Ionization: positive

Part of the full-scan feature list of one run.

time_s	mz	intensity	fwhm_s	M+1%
978	595.580	5.3e1	6	-
978	607.583	4.8e1	6	-
978	265.960	4.0e1	9	-
978	649.631	3.4e1	7	-
978	504.429	2.1e1	4	-
978	486.489	1.9e1	4	-
978	499.492	1.6e1	4	-
978	643.563	1.6e1	4	-
978	100.008	1.2e1	5	-
978	401.921	1.2e1	5	-
978	652.651	4.3e1	4	-
978	572.511	3.5e1	7	-
978	637.632	3.4e1	5	-
978	103.957	2.5e1	7	-
978	663.445	2.3e1	4	-
978	612.518	2.1e1	6	-
978	105.950	1.1e1	7	-
979	574.518	5.7e1	8	-
979	577.543	5.5e1	3	-
979	430.907	5.4e1	10	-
979	658.620	4.9e1	8	-
979	338.337	3.7e1	4	-
979	678.686	3.6e1	5	-
979	610.602	6.0e1	5	-
979	664.663	5.6e1	7	-
979	556.569	2.9e1	4	-
979	549.498	2.9e1	7	-
979	492.440	2.1e1	4	-
979	471.340	1.9e1	6	-
979	313.229	1.6e1	3	-
979	507.456	1.6e1	5	-
980	688.657	3.9e1	4	-
980	586.528	3.9e1	4	-
980	661.635	3.2e1	8	-
980	518.469	2.9e1	7	-
980	143.063	2.7e1	5	-
980	141.980	2.4e1	5	-
980	140.994	2.4e1	7	-
980	511.488	2.0e1	7	-
980	695.695	1.8e1	2	-
980	383.267	1.8e1	5	-
980	673.881	1.4e1	3	-
980	606.272	3.5e1	3	-
980	684.620	2.8e1	3	-
980	689.648	2.2e1	6	-
980	559.496	2.1e1	5	-
980	105.955	1.4e1	11	-
980	699.647	1.3e1	7	-
981	591.558	5.5e1	5	-
981	567.556	4.5e1	6	-
981	362.918	3.7e1	3	-
981	625.632	3.6e1	4	-
981	584.601	3.2e1	3	42
981	663.648	3.0e1	7	-
981	527.524	2.7e1	4	-
981	457.331	1.8e1	7	-
981	619.431	1.7e1	7	-
981	588.547	5.8e1	4	-
981	605.566	4.7e1	8	-
981	642.596	4.5e1	7	-
981	670.611	3.4e1	11	-
981	338.326	3.2e1	5	-
981	659.608	2.6e1	4	-
981	584.509	2.4e1	4	-
981	663.456	2.1e1	6	-
981	780.538	1.9e1	6	-
981	557.579	1.7e1	3	-
982	555.561	3.8e1	5	-
982	407.324	2.5e1	7	-
982	129.986	2.0e1	12	-
982	712.660	1.9e1	4	-
982	485.258	1.1e1	5	-
982	534.488	6.0e1	14	-
982	663.654	3.2e1	2	-
983	158.962	5.5e1	5	-
983	664.652	4.6e1	5	-
983	633.605	4.3e1	5	-
983	647.624	2.8e1	5	-
983	724.670	1.9e1	4	-
983	509.480	1.7e1	8	-
983	186.149	1.4e1	7	-
983	751.501	1.1e1	5	-
983	524.502	6.4e1	7	-
983	624.624	4.7e1	3	-
983	496.471	4.7e1	12	-
983	652.659	4.5e1	4	-
983	631.582	4.0e1	24	-
983	617.575	3.1e1	12	-
983	514.514	2.7e1	5	-
983	687.648	1.5e1	6	-
984	528.541	3.0e1	3	-
984	611.625	2.8e1	6	-
984	673.629	2.4e1	5	-
984	575.410	2.1e1	4	-
984	145.955	1.6e1	9	-
984	495.462	1.5e1	5	-
985	524.510	6.4e1	17	-
985	593.569	6.4e1	8	-
985	650.643	6.2e1	31	-
985	588.531	6.2e1	4	-
985	532.472	4.5e1	16	-
985	692.687	3.1e1	3	-
985	716.694	2.8e1	16	-
985	111.515	1.2e1	4	-
985	722.731	1.2e1	5	-
985	170.091	1.1e1	4	-
985	556.571	3.7e1	3	-
985	569.576	3.4e1	10	-
985	521.471	2.2e1	5	-
985	401.930	1.4e1	5	-
986	512.505	5.2e1	5	-
986	600.535	4.2e1	9	-
986	609.611	3.9e1	6	-
986	597.603	3.3e1	5	-
986	671.619	2.7e1	4	-
986	136.018	1.5e1	7	-
986	619.580	4.8e1	7	-
986	637.624	4.1e1	8	-
986	657.605	2.4e1	6	-
986	598.525	2.2e1	5	-
986	143.061	2.1e1	5	-
986	499.503	1.8e1	8	-
986	701.682	1.3e1	4	-
987	638.635	5.5e1	20	-
987	793.550	3.8e1	3	-
987	139.988	2.9e1	11	-
987	526.523	5.7e1	18	-
987	548.504	5.4e1	6	-
987	624.634	5.2e1	3	-
987	605.575	4.6e1	12	-
987	628.565	4.4e1	3	-
987	624.511	1.4e1	3	-
988	664.662	5.1e1	5	-
988	676.654	4.5e1	7	-
988	508.475	4.2e1	5	-
988	690.677	4.1e1	6	-
988	938.575	3.2e1	4	-
988	541.538	2.5e1	4	-
988	471.332	2.2e1	5	-
988	685.432	1.8e1	5	-
988	788.568	1.6e1	5	-
988	529.540	1.1e1	6	-
988	621.606	4.3e1	5	-
988	645.580	2.7e1	5	-
988	469.917	1.9e1	10	-
988	326.873	1.8e1	9	-
988	186.975	1.7e1	5	-
989	581.571	5.7e1	16	-
989	700.660	3.0e1	7	-
989	143.955	2.7e1	5	-
989	750.528	2.3e1	3	-
989	143.065	2.3e1	6	-
989	470.455	1.7e1	5	-
989	537.908	1.7e1	5	-
989	630.576	6.4e1	8	-
989	522.489	4.8e1	8	-
989	652.657	3.8e1	4	-
989	631.593	2.9e1	6	-
989	708.719	2.1e1	4	-
989	407.328	2.0e1	4	-
989	669.586	1.7e1	5	-
990	510.497	4.8e1	5	-
990	265.963	4.8e1	7	-
990	539.529	3.0e1	3	-
990	665.666	2.5e1	7	-
990	139.985	2.4e1	6	-
990	530.461	2.2e1	8	-
990	449.348	1.2e1	4	-
990	250.175	1.0e1	3	-
990	536.502	6.5e1	3	-
990	610.609	6.2e1	17	48
990	586.526	3.4e1	7	-
990	813.503	3.2e1	5	-
991	660.635	5.3e1	12	-
991	704.696	3.1e1	5	-
991	634.867	2.5e1	9	-
991	559.467	2.2e1	4	-
991	802.762	1.6e1	3	-
991	105.954	1.5e1	10	-
991	530.825	1.4e1	4	-
991	705.495	5.7e1	3	-
991	623.616	3.8e1	13	-
991	617.564	3.8e1	3	-
991	663.456	1.8e1	5	-
991	1217.759	1.2e1	5	-
991	100.505	1.0e1	7	-
992	524.497	5.5e1	4	-
992	577.540	4.0e1	11	-
992	677.663	2.7e1	6	-
992	482.461	2.4e1	6	-
992	1201.731	1.8e1	7	-
992	687.646	1.6e1	3	-
992	742.689	1.3e1	3	-
992	522.480	4.9e1	4	-
992	595.585	4.8e1	15	-
992	635.618	4.6e1	6	-
992	658.616	4.3e1	11	-
992	555.557	3.8e1	6	-
992	609.598	3.8e1	2	-
992	506.455	2.7e1	4	-
992	487.345	2.6e1	6	-
992	535.492	2.6e1	7	-
992	629.564	2.5e1	8	-
992	615.555	2.4e1	3	-
993	602.549	6.5e1	10	-
993	664.659	5.8e1	9	-
993	548.499	5.0e1	4	-
993	560.503	4.1e1	3	-
993	678.676	3.8e1	5	-
993	520.477	3.8e1	11	-
993	661.475	3.3e1	5	-
993	537.509	3.0e1	8	-
993	103.955	2.6e1	17	-
993	136.015	1.3e1	6	-
993	619.436	1.0e1	5	-
993	406.325	5.8e1	8	-
993	607.585	4.9e1	11	-
993	644.603	4.7e1	4	-
993	583.591	4.6e1	15	-
993	508.475	4.2e1	10	-
993	937.573	3.5e1	5	-
993	100.507	1.6e1	4	-
993	393.283	1.2e1	4	-
994	534.495	5.1e1	7	-
994	146.980	4.4e1	10	-
994	684.631	2.6e1	4	-
994	626.554	2.6e1	6	-
994	671.603	2.2e1	3	-
994	462.847	1.5e1	4	-
994	567.552	4.4e1	13	-
994	666.673	4.3e1	3	-
994	498.495	3.6e1	13	-
994	566.871	3.6e1	4	-
994	549.508	2.9e1	5	-
994	686.638	2.8e1	6	-
994	115.084	2.8e1	11	-
994	703.671	2.1e1	3	-
994	669.610	1.4e1	6	-
995	646.616	5.4e1	8	58
995	362.922	4.9e1	18	-
995	512.513	4.7e1	7	-
995	633.610	3.7e1	7	-
995	563.530	3.2e1	5	-
995	184.986	1.5e1	6	-
995	591.557	4.6e1	5	-
995	672.616	3.6e1	3	-
995	652.661	3.5e1	4	-
995	338.341	2.4e1	7	-
995	385.295	1.9e1	6	-
995	708.732	1.8e1	6	-
995	143.955	1.7e1	6	-
995	751.499	1.3e1	4	-
995	515.880	1.1e1	5	-
996	498.901	3.0e1	3	-
996	521.471	2.5e1	5	-
996	679.661	1.9e1	5	-
996	685.616	1.4e1	3	-
996	493.442	1.3e1	4	-
996	656.601	4.0e1	7	-
996	482.451	2.8e1	4	-
996	601.531	2.8e1	6	-
996	902.700	2.1e1	12	-
997	524.510	5.8e1	9	-
997	624.619	5.6e1	10	-
997	265.962	5.2e1	3	-
997	603.548	3.6e1	5	-
997	537.510	3.2e1	5	-
997	518.447	2.5e1	7	-
997	554.550	6.1e1	5	-
997	522.498	5.1e1	5	-
997	529.398	4.5e1	3	-
997	628.568	4.4e1	11	-
997	546.482	3.8e1	8	-
997	621.604	3.8e1	2	-
997	597.602	3.5e1	5	-
997	494.470	3.2e1	6	-
997	487.353	2.6e1	3	-
997	511.508	2.4e1	3	-
997	605.903	1.5e1	4	-
997	627.531	1.3e1	3	-
998	630.584	6.1e1	13	-
998	560.506	4.6e1	5	-
998	496.478	4.3e1	10	-
998	514.523	2.1e1	9	-
998	802.784	1.9e1	5	-
998	707.713	1.7e1	7	-
998	421.317	1.3e1	3	-
998	616.567	5.8e1	23	-
998	512.501	4.2e1	5	-
998	353.298	4.1e1	6	-
998	663.656	3.0e1	8	-
998	657.587	2.4e1	4	-
998	486.366	1.7e1	3	-
998	685.422	1.6e1	3	-
998	509.459	1.4e1	5	-
999	688.661	3.4e1	6	-
999	480.439	2.6e1	11	-
999	103.953	2.2e1	4	-
999	243.934	1.6e1	4	-
999	136.018	1.3e1	8	-
1000	646.607	6.4e1	5	-
1000	617.581	3.8e1	3	-
1000	659.622	2.8e1	8	-
1000	640.566	2.2e1	3	-
1000	515.330	1.3e1	5	-
1000	452.410	1.2e1	4	-
1000	609.605	4.6e1	5	-
1000	661.635	3.5e1	4	-
1000	556.563	3.2e1	5	-
1000	702.839	2.0e1	4	-
1000	170.091	1.5e1	6	-
1000	666.817	1.4e1	5	-
1001	429.239	4.5e1	4	-
1001	510.491	4.4e1	9	-
1001	535.483	2.8e1	4	-
1001	589.531	2.8e1	12	-
1001	401.936	2.5e1	9	-
1001	605.580	3.4e1	4	-
1001	663.639	3.1e1	5	-
1001	570.576	2.8e1	7	-
1001	167.026	1.5e1	4	-
1002	619.585	3.9e1	5	-
1002	539.528	3.7e1	9	-
1002	770.828	3.2e1	10	-
1002	523.487	2.4e1	3	-
1002	666.790	1.4e1	4	-
1002	478.433	1.1e1	4	-
1002	551.522	4.1e1	5	-
1002	579.553	3.5e1	3	-
1002	611.606	2.7e1	4	-
1002	525.516	2.2e1	4	-
1003	541.527	3.1e1	5	-
1003	675.648	2.2e1	3	-
1003	802.771	1.9e1	3	-
1003	838.804	1.7e1	4	-
1003	483.469	1.0e1	4	-
1003	611.179	4.1e1	8	-
1003	600.529	3.6e1	18	-
1003	112.016	1.7e1	3	-
1004	362.918	5.7e1	5	-
1004	612.179	4.3e1	4	-
1004	547.494	2.5e1	4	-
1004	626.188	2.3e1	9	-
1004	105.953	1.1e1	6	-
1004	676.655	5.5e1	7	-
1004	593.574	5.2e1	17	-
1004	678.669	4.1e1	6	-
1004	670.603	3.8e1	5	-
1004	577.534	3.6e1	5	-
1004	484.471	3.1e1	11	-
1004	587.515	3.1e1	6	-
1004	146.975	2.6e1	4	-
1004	521.473	2.4e1	3	-
1005	572.501	2.7e1	4	-
1005	149.022	2.5e1	4	-
1005	518.464	2.4e1	8	-
1005	509.474	2.1e1	6	-
1005	581.576	4.4e1	6	-
1005	635.615	4.4e1	6	-
1005	614.555	4.4e1	4	-
1005	702.854	3.0e1	4	-
1005	482.454	2.5e1	3	-
1005	685.429	2.3e1	7	-
1005	557.474	2.1e1	4	-
1005	537.897	1.7e1	5	-
1005	383.269	1.5e1	3	-
1005	569.436	1.1e1	5	-
1006	624.627	6.0e1	5	-
1006	654.585	3.1e1	9	-
1006	555.565	2.5e1	5	-
1006	671.614	1.7e1	7	-
1006	490.428	1.5e1	9	-
1006	571.475	1.4e1	3	-
1006	362.921	5.6e1	6	-
1006	548.503	5.3e1	8	-
1006	565.548	4.7e1	4	-
1006	658.610	4.5e1	8	-
1006	146.981	3.5e1	11	-
1006	572.509	3.2e1	8	-
1006	563.526	3.1e1	12	-
1006	487.365	2.5e1	4	-
1006	478.429	2.3e1	2	-
1006	500.495	1.7e1	6	-
1006	740.701	1.7e1	6	-
1007	702.679	2.5e1	4	-
1007	730.696	2.2e1	3	-
1007	472.473	1.2e1	5	-
1007	102.125	9.1e0	8	-
1007	522.489	5.2e1	16	-
1007	666.669	3.7e1	4	-
1007	634.864	3.5e1	14	-
1007	642.581	3.4e1	4	-
1007	496.471	3.1e1	5	-
1007	523.501	2.5e1	6	-
1007	902.715	2.1e1	4	-
1007	575.391	1.9e1	6	-
1007	687.624	1.7e1	4	-
1007	369.279	1.6e1	8	-
1008	362.926	5.3e1	4	-
1008	581.568	4.7e1	6	-
